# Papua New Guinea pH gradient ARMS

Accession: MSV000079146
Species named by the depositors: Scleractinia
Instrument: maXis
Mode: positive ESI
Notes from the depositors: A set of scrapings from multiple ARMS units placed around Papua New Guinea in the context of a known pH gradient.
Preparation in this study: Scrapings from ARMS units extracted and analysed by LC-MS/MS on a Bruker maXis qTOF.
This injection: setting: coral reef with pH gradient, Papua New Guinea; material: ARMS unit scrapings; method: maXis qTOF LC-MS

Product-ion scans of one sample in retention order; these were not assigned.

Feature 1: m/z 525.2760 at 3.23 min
(134.0940 56)
(185.1000 68)
(211.0428 62)
(230.1455 62)
(256.9136 78)
(285.0767 100)
(311.3099 56)
(330.3112 56)
(336.1895 62)
(356.9089 68)
(361.7870 86)
(373.4095 76)
(380.3913 61)
(476.1611 65)

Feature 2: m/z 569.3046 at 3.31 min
(163.0354 100)
(201.9762 69)
(282.0526 72)
(286.9334 76)
(312.1484 70)
(357.1030 62)
(372.8852 76)
(378.8426 74)
(389.1892 81)
(398.8600 68)
(425.6518 84)
(447.2920 97)
(550.7032 85)
(551.2637 66)

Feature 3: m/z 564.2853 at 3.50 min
(224.1192 16)
(241.1271 25)
(284.1460 17)
(302.1485 100)
(303.1497 19)
(403.2075 22)
(405.2256 29)
(413.7311 16)
(433.2329 17)
(439.7401 29)
(441.3525 18)
(461.4874 16)
(462.2586 18)
(555.2751 17)

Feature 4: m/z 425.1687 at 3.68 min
(153.0706 21)
(283.0993 22)
(286.0673 23)
(289.0874 55)
(289.2267 22)
(298.0972 100)
(299.0933 40)
(300.0866 23)
(310.1243 33)
(310.6834 22)
(317.2283 25)
(326.3965 22)
(326.9432 21)
(332.1502 24)

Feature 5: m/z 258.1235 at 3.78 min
(127.0355 44)
(131.0802 44)
(134.0937 45)
(141.0463 100)
(141.9563 45)
(151.1443 46)
(161.1278 41)
(185.0400 46)
(199.0483 88)
(200.9257 42)
(202.0982 45)
(230.9155 63)
(233.9466 50)
(251.9481 41)

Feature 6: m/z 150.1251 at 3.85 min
(92.0549 10)
(94.0631 8)
(97.9671 7)
(107.0689 10)
(108.0805 8)
(119.0643 16)
(120.0784 19)
(132.9070 7)
(134.0970 72)
(135.1038 100)
(135.9367 7)
(136.1094 36)
(146.0255 8)
(150.1273 8)

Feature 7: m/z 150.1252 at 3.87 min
(94.0785 6)
(107.0734 6)
(107.0961 9)
(120.0799 20)
(121.0863 7)
(122.0911 6)
(134.0966 39)
(135.1044 100)
(136.1042 16)
(136.1247 6)
(136.9759 8)
(137.1414 5)
(147.9680 9)
(150.1256 18)

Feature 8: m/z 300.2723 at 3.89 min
(100.1143 17)
(127.0355 17)
(139.0335 14)
(140.1427 100)
(141.1487 16)
(171.1271 15)
(198.1538 17)
(207.1887 25)
(227.1866 19)
(235.1659 15)
(244.0971 18)
(261.0189 14)
(263.7317 41)
(274.0290 14)

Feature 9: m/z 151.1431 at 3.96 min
(110.9779 5)
(111.0094 6)
(112.1134 21)
(113.1141 7)
(116.9326 6)
(120.0801 14)
(122.0954 5)
(126.9679 5)
(134.0962 22)
(135.1037 100)
(136.1093 9)
(149.0155 6)

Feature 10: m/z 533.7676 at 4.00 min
(156.0674 22)
(159.0927 21)
(205.0991 18)
(214.0102 19)
(274.1705 19)
(302.1489 100)
(304.1555 19)
(369.2092 19)
(383.2095 21)
(384.7032 23)
(417.7279 21)
(432.7523 18)
(459.9194 18)
(519.2804 21)

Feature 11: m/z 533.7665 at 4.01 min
(158.0878 17)
(159.0929 24)
(205.0957 17)
(265.1506 18)
(302.1505 100)
(369.2168 18)
(372.1980 17)
(373.2123 20)
(383.7084 20)
(417.7278 19)
(446.0306 22)
(518.2675 37)
(519.2758 18)
(532.2310 18)

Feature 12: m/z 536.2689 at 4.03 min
(127.0319 30)
(134.0664 10)
(176.1132 16)
(202.0648 100)
(203.0683 18)
(224.1546 9)
(246.0968 11)
(254.1592 9)
(291.1087 9)
(429.4914 10)
(460.6918 9)
(500.2508 11)
(518.2653 15)
(519.2739 10)

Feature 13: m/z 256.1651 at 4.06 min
(93.0715 11)
(111.0911 11)
(127.0306 18)
(133.0996 12)
(136.1129 13)
(152.0616 52)
(153.0647 18)
(155.0675 11)
(165.0687 33)
(166.0750 12)
(167.0840 100)
(172.9395 11)
(197.0314 12)
(213.0966 13)

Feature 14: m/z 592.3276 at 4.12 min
(128.0426 8)
(154.0677 8)
(155.0637 100)
(157.0663 7)
(157.0963 8)
(199.0571 21)
(200.0612 9)
(220.9339 9)
(226.1591 7)
(317.2049 9)
(471.0627 9)
(489.2561 11)
(491.2709 8)
(552.4108 8)

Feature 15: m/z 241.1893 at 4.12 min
(106.0095 24)
(114.9565 25)
(123.1019 39)
(127.0378 25)
(141.0485 24)
(170.1535 28)
(175.1422 51)
(179.1107 23)
(182.1466 33)
(184.1083 26)
(185.1105 26)
(202.0628 26)
(211.1825 100)
(229.1889 25)

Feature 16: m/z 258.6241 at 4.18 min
(118.0934 58)
(123.1158 52)
(127.0327 100)
(140.9171 43)
(141.0494 47)
(151.9772 50)
(156.0525 52)
(167.0831 52)
(184.0503 49)
(185.0344 47)
(186.1026 44)
(191.9361 42)
(202.0587 51)
(229.1374 44)

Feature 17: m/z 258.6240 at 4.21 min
(95.0578 35)
(97.0905 42)
(98.0961 71)
(112.1107 90)
(116.0927 38)
(123.1047 35)
(127.0333 51)
(136.1154 60)
(137.1198 100)
(141.0470 69)
(155.1339 36)
(164.1409 80)
(178.1585 79)
(190.1521 60)

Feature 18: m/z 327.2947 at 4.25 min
(97.1012 8)
(124.1106 49)
(125.1190 9)
(150.1281 7)
(155.0646 7)
(158.0204 9)
(165.1670 7)
(172.1583 8)
(184.2151 9)
(211.1001 7)
(250.2511 100)
(251.2548 27)
(252.2527 9)
(268.2801 16)

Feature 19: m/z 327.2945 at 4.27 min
(98.9806 20)
(105.0751 19)
(124.1120 37)
(139.0125 20)
(146.1124 17)
(149.0257 25)
(160.9411 23)
(172.0984 19)
(237.1143 18)
(250.2538 100)
(251.2561 27)
(265.0604 27)
(267.2813 23)
(310.2674 24)

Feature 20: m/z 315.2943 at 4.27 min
(97.0613 22)
(98.0954 20)
(107.0881 22)
(112.1133 22)
(127.0334 20)
(149.0646 21)
(152.9211 22)
(161.1002 21)
(170.1879 39)
(187.9292 22)
(238.2544 100)
(239.2560 45)
(271.8855 20)
(298.2726 24)

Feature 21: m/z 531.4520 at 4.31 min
(98.0954 52)
(115.1218 31)
(141.1376 100)
(198.1927 35)
(199.2006 33)
(212.1632 35)
(275.2494 39)
(334.2724 68)
(335.2777 34)
(346.2728 98)
(347.2759 32)
(372.2862 51)
(387.2922 45)
(457.3654 29)

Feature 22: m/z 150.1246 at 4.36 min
(91.0532 5)
(95.0520 7)
(105.0545 5)
(106.0667 9)
(107.0714 7)
(108.0746 6)
(118.0653 6)
(120.0787 21)
(121.0816 7)
(122.0141 6)
(134.0964 65)
(135.1040 100)
(136.1084 19)
(137.1110 7)

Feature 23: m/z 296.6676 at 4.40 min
(95.0484 17)
(155.0621 100)
(163.1174 18)
(165.1342 17)
(179.0497 17)
(185.0414 18)
(191.0938 21)
(199.0521 28)
(208.2504 18)
(208.9431 18)
(220.1349 23)
(250.9450 24)
(257.2621 18)
(275.9702 19)

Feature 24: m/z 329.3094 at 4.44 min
(135.1142 11)
(141.0235 9)
(153.1449 9)
(156.8890 12)
(162.9162 10)
(182.0443 10)
(184.9587 16)
(191.9692 12)
(238.2536 100)
(239.2586 19)
(252.2651 25)
(255.2663 10)
(270.8621 12)
(314.8586 10)

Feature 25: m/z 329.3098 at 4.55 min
(101.9466 9)
(136.9899 9)
(180.9343 8)
(191.0383 8)
(214.9342 9)
(217.0313 10)
(220.8744 9)
(241.0220 10)
(248.1212 10)
(252.2689 100)
(252.9377 9)
(253.2718 9)
(312.2860 17)
(327.2141 11)

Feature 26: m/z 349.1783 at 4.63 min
(101.9494 14)
(136.9259 15)
(145.0384 16)
(164.9339 16)
(187.0510 18)
(194.9306 19)
(200.8997 16)
(209.1579 20)
(211.1457 18)
(219.0674 17)
(247.1622 15)
(254.9923 15)
(322.2068 14)
(349.1796 100)

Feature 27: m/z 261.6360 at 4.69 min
(91.0324 84)
(97.0632 78)
(105.0709 72)
(107.0880 89)
(130.9800 90)
(131.0871 76)
(167.9591 100)
(174.9954 61)
(195.1091 90)
(213.1698 72)
(215.1853 77)
(224.8021 62)
(232.1087 62)
(255.2125 66)

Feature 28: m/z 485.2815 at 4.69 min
(337.2529 26)
(338.2477 9)
(370.2427 10)
(412.2841 100)
(412.3506 9)
(413.2854 28)
(414.2834 8)
(430.2978 27)
(431.3005 18)
(432.3056 8)
(448.3004 12)
(466.3242 9)
(469.1421 7)
(480.9492 7)

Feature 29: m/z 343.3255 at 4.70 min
(63.0424 8)
(123.0806 9)
(153.0662 8)
(184.2017 10)
(205.8987 9)
(206.0301 9)
(212.2091 8)
(221.1320 8)
(252.2687 100)
(253.2715 27)
(269.2887 9)
(271.3014 11)
(277.9736 8)
(326.3088 9)

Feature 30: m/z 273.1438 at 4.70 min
(95.0851 100)
(107.0810 52)
(113.9848 34)
(147.1183 36)
(172.9950 34)
(196.1028 34)
(210.9643 35)
(211.1046 35)
(213.1312 64)
(235.1215 57)
(235.1415 54)
(244.1307 89)
(253.1388 69)
(254.2014 45)

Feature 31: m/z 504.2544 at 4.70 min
(140.1434 14)
(149.1373 14)
(173.0343 15)
(188.9153 17)
(251.2000 16)
(324.8892 15)
(327.1351 15)
(337.2589 14)
(345.0888 17)
(378.0496 14)
(420.6784 18)
(487.2504 25)
(502.4614 22)
(504.2615 100)

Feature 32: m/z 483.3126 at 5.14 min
(162.1271 46)
(171.1199 19)
(184.0783 17)
(232.1354 16)
(274.9150 15)
(291.1583 16)
(330.1320 17)
(340.8710 18)
(385.8740 15)
(408.2867 15)
(439.3329 16)
(448.8879 16)
(481.2573 18)
(483.3182 100)

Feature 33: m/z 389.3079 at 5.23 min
(148.1116 11)
(166.1572 8)
(178.1580 28)
(190.1544 11)
(218.1921 6)
(276.1876 8)
(290.2180 16)
(328.2647 15)
(329.2673 9)
(346.2727 100)
(347.2798 21)
(372.2923 13)
(373.2891 6)
(387.3004 9)

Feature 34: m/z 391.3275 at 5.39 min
(96.0795 18)
(137.1091 17)
(159.1131 16)
(165.1477 19)
(230.9310 16)
(235.1449 18)
(245.1836 17)
(279.1531 18)
(292.2242 31)
(302.2951 18)
(330.2821 39)
(348.2892 100)
(349.2980 43)
(375.2961 18)

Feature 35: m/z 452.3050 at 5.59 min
(98.9883 17)
(104.1070 100)
(124.9984 22)
(126.0548 13)
(155.0077 15)
(171.1075 19)
(181.0228 14)
(184.0724 42)
(213.1407 14)
(336.1595 15)
(341.8981 14)
(354.1706 22)
(359.2543 14)
(377.2025 21)

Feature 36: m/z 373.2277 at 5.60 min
(90.9775 16)
(123.0809 13)
(133.1210 14)
(157.0990 16)
(158.9654 12)
(172.9823 15)
(188.9130 17)
(193.0633 15)
(203.0023 13)
(211.2192 15)
(213.2110 13)
(240.8929 13)
(268.2630 100)
(269.2659 28)

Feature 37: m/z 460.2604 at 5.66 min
(107.0901 14)
(111.0440 13)
(119.0856 100)
(129.0550 9)
(133.0620 11)
(135.0797 55)
(136.0878 15)
(172.0461 10)
(173.0212 10)
(184.0668 9)
(256.9132 10)
(310.9899 13)
(381.3228 9)
(405.2098 10)

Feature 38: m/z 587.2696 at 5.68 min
(104.1020 9)
(157.0935 8)
(173.0802 50)
(214.2462 8)
(316.0216 11)
(346.1579 9)
(408.1432 9)
(437.1914 100)
(437.7389 8)
(438.1946 21)
(439.1838 8)
(531.3224 8)
(538.1337 7)
(567.2759 8)

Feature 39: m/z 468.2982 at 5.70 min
(104.1073 25)
(104.1234 6)
(111.1168 5)
(125.0043 5)
(126.0082 6)
(129.8325 5)
(137.0602 6)
(154.9264 5)
(157.0989 5)
(184.0729 100)
(186.0732 6)
(268.9631 5)
(285.2440 8)
(326.8765 5)

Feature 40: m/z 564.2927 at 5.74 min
(97.0679 17)
(107.0820 16)
(140.0494 16)
(145.1039 20)
(146.9815 100)
(180.9482 16)
(184.0750 34)
(246.0228 16)
(359.2568 59)
(381.2374 40)
(386.4667 20)
(435.1829 20)
(497.8074 16)
(505.2299 58)

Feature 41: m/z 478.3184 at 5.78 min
(104.1081 22)
(117.9982 12)
(180.9529 15)
(184.0718 12)
(220.9334 15)
(262.9223 12)
(309.2614 16)
(369.9626 15)
(373.2131 13)
(417.2344 100)
(418.2384 56)
(419.2603 12)
(421.9319 14)
(476.3157 14)

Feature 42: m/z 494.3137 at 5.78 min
(104.1141 18)
(125.0022 16)
(154.0550 17)
(184.0721 100)
(186.0754 15)
(237.1045 16)
(257.0572 21)
(279.1889 16)
(311.2456 15)
(405.3573 17)
(439.1471 14)
(443.0804 14)
(476.3201 15)
(492.2177 15)

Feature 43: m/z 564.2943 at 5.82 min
(104.1075 34)
(131.0849 6)
(146.9814 17)
(159.0053 8)
(288.0445 7)
(296.0712 7)
(358.2107 7)
(382.2458 8)
(436.5163 7)
(447.0871 8)
(477.1974 8)
(505.2321 100)
(506.2396 32)
(507.2414 11)

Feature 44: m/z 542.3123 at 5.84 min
(104.1068 29)
(173.0943 4)
(184.0072 4)
(184.0727 100)
(185.0737 10)
(186.0790 6)
(193.0987 4)
(258.1092 9)
(359.2638 4)
(524.3165 8)
(525.3023 4)
(525.3320 5)
(531.2398 4)

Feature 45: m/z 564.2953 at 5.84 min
(90.0230 19)
(104.1071 25)
(146.9785 16)
(158.9574 16)
(201.1429 14)
(297.0543 16)
(359.2563 12)
(381.2408 19)
(459.1966 17)
(461.1821 14)
(462.2271 13)
(505.2306 100)
(506.2397 55)
(507.4885 16)

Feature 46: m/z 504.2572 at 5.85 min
(95.0443 16)
(104.1053 12)
(146.9817 34)
(158.9649 20)
(168.0801 21)
(184.0731 35)
(195.0054 13)
(239.2301 12)
(241.9652 13)
(249.2040 13)
(299.2588 28)
(381.2674 16)
(461.2268 100)
(462.2209 30)

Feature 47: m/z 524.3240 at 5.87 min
(104.1060 44)
(155.0399 9)
(184.0721 100)
(199.0406 9)
(216.9406 10)
(219.0710 11)
(220.9337 17)
(235.1629 8)
(361.3397 10)
(459.1902 8)
(461.2908 9)
(464.3436 8)
(481.2460 8)
(506.3226 13)

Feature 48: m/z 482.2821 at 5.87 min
(98.9844 16)
(104.1082 48)
(106.1098 19)
(169.0985 16)
(184.0019 16)
(184.0739 100)
(184.1180 21)
(185.0734 26)
(243.2301 16)
(250.2451 20)
(265.2189 17)
(299.2641 16)
(307.1096 17)
(457.1198 16)

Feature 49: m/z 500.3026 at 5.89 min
(104.1058 40)
(129.9889 7)
(158.9702 6)
(176.9863 10)
(222.9858 6)
(232.9222 6)
(243.9417 6)
(298.1157 6)
(312.9586 6)
(408.1962 6)
(441.2386 100)
(441.3364 7)
(442.2388 15)
(443.2428 9)

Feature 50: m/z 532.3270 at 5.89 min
(104.1060 17)
(140.1459 11)
(184.0762 12)
(243.9386 12)
(293.2084 9)
(310.2430 10)
(335.0771 9)
(370.2163 9)
(418.8521 8)
(419.8465 9)
(472.2428 10)
(473.2643 100)
(474.2624 12)
(479.8374 10)

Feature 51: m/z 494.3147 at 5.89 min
(104.1084 30)
(125.0070 19)
(139.0219 15)
(184.0731 100)
(185.0763 20)
(228.0457 18)
(258.1219 19)
(293.2152 16)
(309.0383 15)
(311.2654 16)
(376.1665 15)
(413.1813 20)
(455.0717 15)
(491.2083 15)

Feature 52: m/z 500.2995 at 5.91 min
(104.1055 30)
(155.0103 13)
(158.9593 13)
(210.9268 12)
(228.8938 12)
(230.9096 12)
(248.8996 12)
(271.1180 11)
(302.9145 12)
(310.0886 12)
(313.2715 19)
(441.2328 100)
(442.2367 52)
(443.1315 11)

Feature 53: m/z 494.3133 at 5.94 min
(104.1066 59)
(136.0459 16)
(163.0154 15)
(184.0716 100)
(220.9335 34)
(240.9696 15)
(258.1012 17)
(281.1448 14)
(325.1834 15)
(372.3058 17)
(462.3302 14)
(475.2963 16)
(476.2904 17)
(478.3326 31)

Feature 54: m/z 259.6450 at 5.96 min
(104.1055 53)
(105.1101 33)
(112.9893 45)
(125.0029 35)
(130.1026 35)
(133.0612 32)
(154.9411 34)
(158.0408 33)
(162.9504 68)
(180.9535 45)
(184.0746 100)
(192.9597 83)
(200.9826 32)
(210.9659 41)

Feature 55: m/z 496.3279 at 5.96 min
(98.9846 16)
(104.1059 100)
(156.0878 16)
(184.0730 47)
(196.0739 15)
(233.2263 16)
(236.1502 13)
(260.1424 14)
(283.1426 15)
(300.9370 14)
(420.1039 15)
(445.2505 15)
(488.3327 14)
(494.3013 14)

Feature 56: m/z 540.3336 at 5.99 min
(104.1107 7)
(125.0029 19)
(135.0062 7)
(184.0729 100)
(201.9548 7)
(265.1746 7)
(308.0498 6)
(339.3101 12)
(345.9818 7)
(395.4791 8)
(396.0175 7)
(423.0182 7)
(454.8650 6)
(511.2685 6)

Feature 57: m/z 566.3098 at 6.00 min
(121.1060 8)
(146.9805 39)
(184.0742 100)
(184.1048 7)
(186.0922 7)
(221.1589 7)
(362.2721 16)
(383.2573 23)
(384.2611 10)
(385.2721 7)
(455.4328 9)
(507.2491 29)
(508.2566 8)
(509.2468 9)

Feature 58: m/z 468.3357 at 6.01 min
(98.9845 16)
(104.1069 100)
(124.9978 34)
(153.0467 13)
(156.0578 17)
(159.1158 15)
(175.9526 15)
(184.0741 62)
(185.0728 19)
(230.0729 16)
(265.1512 13)
(270.1131 14)
(420.3239 15)
(466.3320 13)

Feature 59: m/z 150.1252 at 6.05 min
(119.0717 7)
(120.0800 20)
(121.0846 6)
(133.0822 5)
(134.0961 48)
(135.1037 100)
(136.1074 17)
(150.1280 14)

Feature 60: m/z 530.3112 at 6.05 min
(104.1073 35)
(107.0815 18)
(107.9690 20)
(119.0837 19)
(146.9800 100)
(168.0793 65)
(188.9148 19)
(233.2222 22)
(325.2739 50)
(471.2452 95)
(486.1735 18)
(510.3207 27)
(527.3809 21)
(530.3182 22)
